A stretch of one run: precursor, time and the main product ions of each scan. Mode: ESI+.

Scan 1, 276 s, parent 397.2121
<Mz>84.9602 102.9706 241.0859 259.0963 277.1070 282.1122</Mz>
<intensity>22 2 13 100 25 4</intensity>

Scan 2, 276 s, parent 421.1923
<Mz>84.0813 155.1176 200.0033 209.0399 235.0554 237.0721 253.0656 255.0818 257.0611 265.0664 281.0605 283.0766 306.0930 393.1982 421.1921</Mz>
<intensity>6 3 4 2 2 3 8 11 3 3 5 100 2 6 19</intensity>

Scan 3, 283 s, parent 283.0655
<Mz>57.0706 80.9456 98.9562 116.9665 120.0809 130.9820 142.9819 144.9976 154.9818 156.9976 160.9925 168.9976 171.0131 175.0082 183.0131 187.0082 201.0237 215.0394 227.0046 239.0759 243.0714 257.0863</Mz>
<intensity>3 6 3 28 3 40 29 5 5 56 4 5 15 9 15 46 44 100 5 16 9 4</intensity>

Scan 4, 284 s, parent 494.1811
<Mz>116.9637 130.9793 132.9584 134.9742 148.9896 161.0261 179.0002 189.0209 191.0365 193.0159 203.0367 205.0523 217.0520 218.9952 229.0525 231.0680 235.0630 249.0785 275.0577 316.0850</Mz>
<intensity>11 2 5 8 3 8 11 5 5 14 6 23 4 9 2 6 16 6 100 2</intensity>

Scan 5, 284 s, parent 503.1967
<Mz>116.9665 130.9819 142.9819 156.9975 171.0131 175.0078 183.0132 187.0081 201.0237 215.0393 227.0038 239.0758 243.0714 257.0863 283.0663 301.0759</Mz>
<intensity>5 10 7 24 6 3 11 25 35 100 14 52 11 36 30 6</intensity>

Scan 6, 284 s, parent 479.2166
<Mz>131.0381 133.0172 149.0486 167.0587 175.0642 177.0435 193.0748 195.0542 219.0903 233.1060 251.1166 259.0852 277.0959 295.1063 300.1119 479.2159</Mz>
<intensity>5 5 9 2 57 25 53 8 3 82 18 40 100 3 6 7</intensity>

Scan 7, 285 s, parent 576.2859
<Mz>74.0968 89.0602 116.9660 130.9816 142.9821 156.9974 171.0131 175.0086 183.0133 187.0084 201.0234 214.0430 215.0393 215.0632 225.0613 227.0047 239.0757 243.0713 257.0863 283.0657 301.0763 303.3193</Mz>
<intensity>7 4 3 5 5 18 4 3 9 23 35 2 100 4 2 14 61 10 53 80 17 4</intensity>

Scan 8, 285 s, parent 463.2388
<Mz>103.0244 145.0709 149.0651 161.0656 163.0815 177.0975 205.0558 217.1286 235.1385 243.1077 261.1183 275.1337 284.1345 463.2456</Mz>
<intensity>4 2 3 5 3 4 4 53 14 18 100 2 4 4</intensity>

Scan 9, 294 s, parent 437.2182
<Mz>74.0969 111.0420 123.0781 139.0729 141.0515 155.0679 167.1039 169.0834 183.0989 199.0940 200.1018 211.1310 227.1250 255.1554 271.1520 299.1830 315.1762 343.2091 375.1828 392.1838 393.1917 437.2176</Mz>
<intensity>4 16 3 11 3 8 4 4 12 9 4 10 11 3 9 11 3 100 7 42 59 72</intensity>

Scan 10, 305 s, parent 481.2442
<Mz>110.0713 111.0421 123.0787 124.0868 139.0729 141.0514 155.0674 167.1042 183.0993 185.0788 199.0936 211.1302 227.1246 255.1566 271.1513 315.1771 343.2089 387.2354 419.2059 436.2100 437.2182 481.2449</Mz>
<intensity>4 18 4 6 8 5 9 4 13 4 9 6 9 5 10 5 10 100 7 33 51 65</intensity>

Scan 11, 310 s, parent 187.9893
<Mz>72.0450 107.0733 132.0809 144.0808 160.0763 167.0555 172.9658 187.9892</Mz>
<intensity>3 4 5 3 2 3 100 78</intensity>

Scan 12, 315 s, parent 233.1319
<Mz>72.0450 160.0791 188.0739</Mz>
<intensity>100 53 48</intensity>

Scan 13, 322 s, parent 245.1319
<Mz>72.0450 86.0970 132.0478 160.0426 170.9927 172.0791</Mz>
<intensity>68 3 39 100 2 4</intensity>

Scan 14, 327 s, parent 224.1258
<Mz>57.0704 69.0703 72.0447 88.0220 89.0261 112.0761 135.0634 144.9974 152.0689 155.9746 167.9938 177.9564 178.0330 179.0353 179.1069 196.1700 200.9723 201.0237 206.0639 206.1519 221.1770 224.1258</Mz>
<intensity>2 2 3 46 14 2 3 5 2 6 3 4 2 3 11 3 4 3 2 2 4 100</intensity>

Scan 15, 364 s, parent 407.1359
<Mz>74.0970 88.0220 171.0953 221.8756 233.0171 235.0326 249.0363 251.0274 253.0430 276.0594 407.1360</Mz>
<intensity>14 18 11 2 15 3 2 32 100 3 97</intensity>

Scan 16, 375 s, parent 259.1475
<Mz>72.0450 146.0634 174.0583 186.0946</Mz>
<intensity>96 72 100 4</intensity>

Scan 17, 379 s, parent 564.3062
<Mz>57.0706 71.0863 74.0972 77.0062 87.0269 93.0012 103.0215 105.0372 121.0319 133.0865 139.0423 147.0477 149.0625 165.0585 217.1624 241.0563 259.0676 261.1891 277.1848 303.3252 397.2051 491.2168</Mz>
<intensity>19 21 28 24 13 14 22 45 48 8 57 12 14 17 13 13 12 18 9 15 10 100</intensity>

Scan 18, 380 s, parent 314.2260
<Mz>57.0706 74.0970 128.0529 134.0598 241.1368</Mz>
<intensity>10 100 34 2 92</intensity>

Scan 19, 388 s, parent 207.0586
<Mz>72.0450 166.0321 180.0112 207.0585</Mz>
<intensity>22 3 100 68</intensity>

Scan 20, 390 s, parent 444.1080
<Mz>71.0610 74.0971 76.0221 77.0061 115.0869 118.0323 130.0322 147.0587 148.0968 167.9937 183.1128 184.0968 202.1074 213.1233 259.1111 277.1216 314.0450</Mz>
<intensity>8 3 7 5 3 12 20 100 3 2 4 4 2 5 23 7 4</intensity>

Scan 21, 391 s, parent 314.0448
<Mz>71.0610 72.0448 74.0970 76.0221 77.0061 115.0869 118.0323 130.0321 147.0586 167.9940</Mz>
<intensity>13 2 3 9 9 2 22 2 100 2</intensity>

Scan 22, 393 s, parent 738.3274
<Mz>55.9351 71.9299 72.9377 90.9482 146.9731 155.9864 165.1265 203.0362 217.9698 218.0229 220.0387 221.0467 229.0525 247.0621 268.0759 301.0734 314.1171 318.0752 329.0681 332.1275 366.1124 372.0863</Mz>
<intensity>32 13 21 27 12 15 14 49 14 19 35 42 19 16 15 34 100 12 31 69 15 30</intensity>

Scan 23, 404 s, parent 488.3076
<Mz>57.0706 70.9510 74.0970 89.0610 93.0009 105.0376 121.0320 126.0743 139.0426 151.8859 165.0581 183.0688 415.2193 483.0592</Mz>
<intensity>13 6 100 5 6 10 22 6 9 6 19 15 37 6</intensity>

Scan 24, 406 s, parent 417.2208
<Mz>57.0706 74.0970 94.0656 138.0373 166.0321 298.1266 326.1198 344.2254</Mz>
<intensity>11 100 3 23 7 2 6 65</intensity>

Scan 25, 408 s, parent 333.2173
<Mz>57.0706 74.0970 106.0654 138.0372 165.9776 166.9859</Mz>
<intensity>11 100 2 5 3 51</intensity>

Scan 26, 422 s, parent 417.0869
<Mz>74.0970 162.9841 178.9789 191.9858 206.9736 209.9974 218.9736 219.0441 223.9742 232.9895 236.9849 251.0000 274.0167 276.0445 294.0551 308.0342 317.0711</Mz>
<intensity>15 2 2 7 2 5 9 3 2 100 4 20 3 30 13 9 3</intensity>

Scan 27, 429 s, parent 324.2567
<Mz>57.0706 67.0547 71.0861 74.0970 77.0059 93.0011 95.0855 112.0761 139.0424 167.9938 215.9545 220.1489 239.0377 251.1675 301.0444</Mz>
<intensity>14 2 3 100 3 3 2 4 41 5 2 4 2 5 2</intensity>

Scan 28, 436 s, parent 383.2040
<Mz>57.0706 74.0970 109.1018 216.1450 226.1304 234.1548 244.1394 262.1498 262.1812 267.1556 275.2021 281.1347 383.2039</Mz>
<intensity>5 40 3 17 4 40 100 54 3 7 3 3 38</intensity>

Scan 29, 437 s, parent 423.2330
<Mz>116.9665 139.9819 157.9927 172.0083 200.0396 210.0244 214.0553 222.0829 228.0347 228.0708 256.1023 284.0971 307.1131 395.2389 423.2328</Mz>
<intensity>3 3 6 4 48 2 11 4 3 4 4 100 4 2 13</intensity>

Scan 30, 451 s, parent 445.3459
<Mz>57.0707 74.0970 85.0763 88.0220 91.0580 150.0372 167.0558 191.9442 225.9830 234.1121 235.1152 248.9983 250.0007 253.9603 267.0109 275.0353 293.0424 297.0022 312.9968 359.0208 376.1071 419.1479</Mz>
<intensity>15 100 4 26 4 15 5 10 8 4 9 5 4 34 8 5 13 15 6 10 5 27</intensity>

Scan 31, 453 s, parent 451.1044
<Mz>74.0969 169.9697 187.0052 217.0118 231.9847 241.9936 257.0169 275.0276 298.0435 303.3261</Mz>
<intensity>4 10 8 7 2 8 100 59 7 2</intensity>

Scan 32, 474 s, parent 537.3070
<Mz>67.0161 74.0969 95.0470 111.0419 123.0786 139.0729 155.0679 167.1046 183.0993 200.1022 211.1299 221.0063 227.1251 255.1565 261.1133 287.1289 299.1831 304.1315 305.1392 348.1580 349.1655 537.3069</Mz>
<intensity>4 3 6 13 6 13 3 6 13 4 6 3 4 34 4 3 31 32 72 12 30 100</intensity>

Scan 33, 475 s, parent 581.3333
<Mz>95.0471 111.0419 123.0782 139.0732 155.0678 167.1043 183.0991 199.0949 211.1308 227.1252 255.1565 271.1513 299.1830 304.1318 305.1392 331.1560 343.2089 348.1573 349.1652 392.1827 393.1919 581.3331</Mz>
<intensity>4 17 5 13 5 10 20 5 6 10 21 5 54 12 33 4 17 25 58 4 9 100</intensity>

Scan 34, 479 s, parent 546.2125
<Mz>57.0706 74.0971 90.9480 123.0807 147.9820 171.1379 191.9707 209.9813 233.9816 250.0129 252.0647 263.9920 274.0828 276.0006 294.0029 303.3281 318.0762 336.0872 431.2025</Mz>
<intensity>60 27 5 5 6 32 8 28 15 13 10 13 6 5 100 7 25 7 5</intensity>

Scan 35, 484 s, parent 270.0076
<Mz>55.0549 57.0704 58.9956 69.0703 71.0495 75.0267 85.0112 87.0268 118.9986 124.0217 144.0808 150.0009 150.0371 152.0168 153.9778 155.9932 167.9933 172.1126 181.9733 199.1351 200.1430 270.0074</Mz>
<intensity>4 4 3 2 3 2 12 12 100 2 2 4 4 7 7 2 5 4 4 2 5 40</intensity>

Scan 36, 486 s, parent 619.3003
<Mz>56.9655 100.9914 119.0017 137.0121 163.0277 181.0384 215.0954 219.0903 231.0903 233.1059 237.1008 249.1007 251.1165 259.1215 275.1167 277.1320 303.1478 329.1266 347.1375 370.1535 493.1958 619.2974</Mz>
<intensity>15 16 31 12 40 16 8 29 43 40 24 15 14 11 9 9 27 20 100 8 14 12</intensity>

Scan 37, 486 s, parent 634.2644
<Mz>57.0705 116.9635 134.9741 171.1379 177.9922 192.0074 193.0158 196.0027 217.9982 218.9950 220.0027 235.9971 237.0054 250.0134 280.0237 304.0963 308.0551 338.0656 345.0995 352.0450 364.0444 382.0555</Mz>
<intensity>10 11 6 77 9 13 7 13 6 100 11 32 7 22 11 6 7 7 12 8 8 44</intensity>

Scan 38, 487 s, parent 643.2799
<Mz>57.0706 99.1174 116.9662 142.9826 156.9974 183.0131 187.0081 201.0237 210.0250 218.9947 226.0078 227.0039 245.0159 269.0863 295.1019 309.1174 313.1125 353.1078</Mz>
<intensity>27 2 3 2 5 13 47 10 2 6 3 100 14 5 10 3 28 35</intensity>

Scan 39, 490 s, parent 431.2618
<Mz>57.0705 62.9824 74.0970 75.1001 165.0907 166.0958 174.1488 183.0756 220.1536 221.1461 227.0652 230.1740 322.2742 338.1985 364.1792 382.1874 426.1776 431.2604</Mz>
<intensity>4 15 31 3 5 2 2 4 3 3 100 3 5 9 3 9 7 37</intensity>

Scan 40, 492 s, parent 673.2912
<Mz>55.9351 58.0658 74.0970 194.0022 217.1223 227.0649 247.0929 268.0984 272.0337 273.0582 290.0446 291.0681 294.0804 295.0507 312.0899 317.0478 330.1276 335.0572 362.1171 392.1278 436.1178 491.1960</Mz>
<intensity>17 43 46 6 7 10 7 11 22 15 37 25 10 7 8 15 60 14 12 100 64 18</intensity>

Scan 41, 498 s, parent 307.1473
<Mz>81.0704 106.0654 109.0650 134.0601 165.1275 172.0791 194.0634 222.0582 262.0896 289.2161</Mz>
<intensity>2 4 3 100 3 5 14 36 4 9</intensity>

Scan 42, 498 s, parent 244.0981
<Mz>93.0577 94.0610 106.0654 107.0688 108.0810 109.0110 109.0844 110.0145 134.0601 135.0636 136.0216 136.0662 137.0251 137.0684 150.0372 151.0405 244.0981</Mz>
<intensity>11 7 4 5 69 6 58 4 3 13 22 19 20 11 80 100 25</intensity>

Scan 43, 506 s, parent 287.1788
<Mz>57.0706 72.0450 106.0325 174.0947 175.0155 202.0895 231.0778</Mz>
<intensity>5 100 4 53 15 57 2</intensity>

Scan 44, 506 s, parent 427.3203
<Mz>57.0705 71.0860 74.0970 88.0762 106.0865 186.0433 256.2631 274.2740 336.2204 354.2307</Mz>
<intensity>6 2 33 4 4 2 11 100 3 82</intensity>

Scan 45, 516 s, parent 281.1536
<Mz>81.0704 91.0547 95.0859 105.0703 107.0859 119.0857 131.0857 145.1013 180.0935 181.1012 193.1013 194.1089 195.1169 207.1169 208.1248 209.1326 220.1247 221.1331 222.1403 235.1482 237.1636 281.1520</Mz>
<intensity>15 17 11 10 18 12 100 22 16 15 37 20 53 86 35 26 27 12 69 24 37 55</intensity>

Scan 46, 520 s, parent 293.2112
<Mz>55.0549 57.0705 67.0548 69.0706 71.0861 81.0705 83.0863 91.0550 93.0702 95.0496 95.0860 105.0701 107.0854 109.1016 119.0858 121.1014 151.1118 163.1119 177.1280 247.2056 275.2007 293.2099</Mz>
<intensity>25 27 40 28 25 47 29 22 40 39 51 22 28 26 25 25 100 25 20 29 58 62</intensity>

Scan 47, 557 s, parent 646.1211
<Mz>57.0706 73.0292 74.0970 75.1002 89.0602 125.0000 169.0262 217.7820 245.0345 267.0027 269.1771 303.3282 384.2530</Mz>
<intensity>13 2 100 7 3 20 14 7 3 2 2 2 15</intensity>

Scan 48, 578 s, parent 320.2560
<Mz>55.0549 57.0706 69.0704 72.0451 74.0972 81.0704 83.0860 86.0968 95.0859 106.0656 107.0858 112.0758 120.0809 134.0600 166.9859 167.9938 169.9890 292.0822 292.1521 297.1062 302.2128 320.2566</Mz>
<intensity>3 4 6 7 3 3 3 3 3 3 4 3 4 4 100 16 10 3 4 3 3 96</intensity>

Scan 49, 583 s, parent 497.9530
<Mz>57.0706 69.0706 71.0860 74.0971 75.1004 83.0861 85.1016 89.0604 103.0392 167.9937 221.1333 255.0214 269.9922 270.9992 272.0072 274.9764 297.9868 298.9955 302.9716 314.9710 330.9666 331.9734</Mz>
<intensity>10 2 4 57 7 3 3 3 5 100 3 3 3 9 2 4 22 4 28 6 56 5</intensity>

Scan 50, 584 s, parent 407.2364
<Mz>57.0705 72.0450 233.0631 278.1208 362.1783</Mz>
<intensity>3 55 14 34 100</intensity>

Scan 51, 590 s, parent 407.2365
<Mz>57.0705 72.0450 233.0629 278.1207 362.1779</Mz>
<intensity>3 74 20 42 100</intensity>

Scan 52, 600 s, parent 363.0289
<Mz>108.0810 136.0215 137.0294 164.0164 165.0244 166.0320 196.0426 331.0016 363.0280</Mz>
<intensity>6 100 21 61 5 4 46 4 3</intensity>

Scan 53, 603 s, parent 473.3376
<Mz>55.0549 57.0706 58.0740 74.0970 75.1002 83.0860 101.0964 112.0762 150.0374 182.0093 199.0735 209.1169 237.1123 293.1756 415.3029</Mz>
<intensity>2 15 2 100 4 2 3 4 6 16 6 4 11 3 47</intensity>

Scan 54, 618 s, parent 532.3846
<Mz>57.0706 74.0970 474.3489</Mz>
<intensity>10 100 9</intensity>

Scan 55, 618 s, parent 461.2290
<Mz>57.0706 74.0970 75.1003 136.0216 167.9936 182.9803 191.1430 206.1664 237.1312 253.1255 253.1555 340.1734 388.1396</Mz>
<intensity>10 100 3 21 11 4 23 26 7 45 2 9 19</intensity>

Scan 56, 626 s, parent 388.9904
<Mz>136.0216 160.0216 162.0372 164.0164 165.9779 167.9937 179.9935 189.0245 194.0093 222.0041</Mz>
<intensity>16 3 7 2 2 5 4 3 91 100</intensity>

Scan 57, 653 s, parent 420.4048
<Mz>57.0706 73.0291 74.0970 171.1379 198.9578</Mz>
<intensity>25 2 100 62 3</intensity>

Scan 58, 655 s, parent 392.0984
<Mz>57.0706 74.0970 85.1018 93.0705 113.0967 165.9779 166.9859 167.9937 178.9860 199.9656 206.0098 206.9808 207.9886 234.0041 235.9835 261.9990 263.9783 279.9322 330.0978 346.0931 374.0893 392.0982</Mz>
<intensity>4 9 5 3 3 9 5 21 3 18 3 26 100 32 8 8 10 27 8 8 4 15</intensity>

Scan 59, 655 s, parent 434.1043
<Mz>74.0969 165.9780 166.9857 199.9657 216.9430 261.9219 279.9319</Mz>
<intensity>3 15 8 45 3 4 100</intensity>

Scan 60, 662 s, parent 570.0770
<Mz>57.0706 74.0970 75.1008 89.0606 103.0993 167.9935 180.0113 219.9711 236.9907 292.1456 303.3339 403.0916</Mz>
<intensity>15 100 4 6 4 26 5 4 14 13 8 8</intensity>

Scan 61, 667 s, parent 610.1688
<Mz>57.0705 74.0970 76.0221 177.0481 177.0914 179.0639 180.0116 233.1536 237.1308 312.1053 342.0608 368.1678 387.1204 400.1393</Mz>
<intensity>8 64 16 3 3 21 10 100 12 13 4 55 2 3</intensity>

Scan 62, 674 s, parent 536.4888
<Mz>57.0706 74.0970 85.1015 284.3317 303.3162</Mz>
<intensity>11 100 2 2 2</intensity>

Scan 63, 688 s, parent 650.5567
<Mz>57.0706 74.0970 84.0813 116.0531 217.1737 219.0947 233.1535</Mz>
<intensity>9 100 5 36 3 3 28</intensity>

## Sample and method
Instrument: Q Exactive HF
Preparation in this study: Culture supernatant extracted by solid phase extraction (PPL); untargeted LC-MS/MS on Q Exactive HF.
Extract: solid phase extraction (PPL)
Material: culture supernatant
Data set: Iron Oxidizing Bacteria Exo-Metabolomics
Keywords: Non-targeted Metabolomics, Iron Oxidizing Bacteria, Exo-Metabolome
Repository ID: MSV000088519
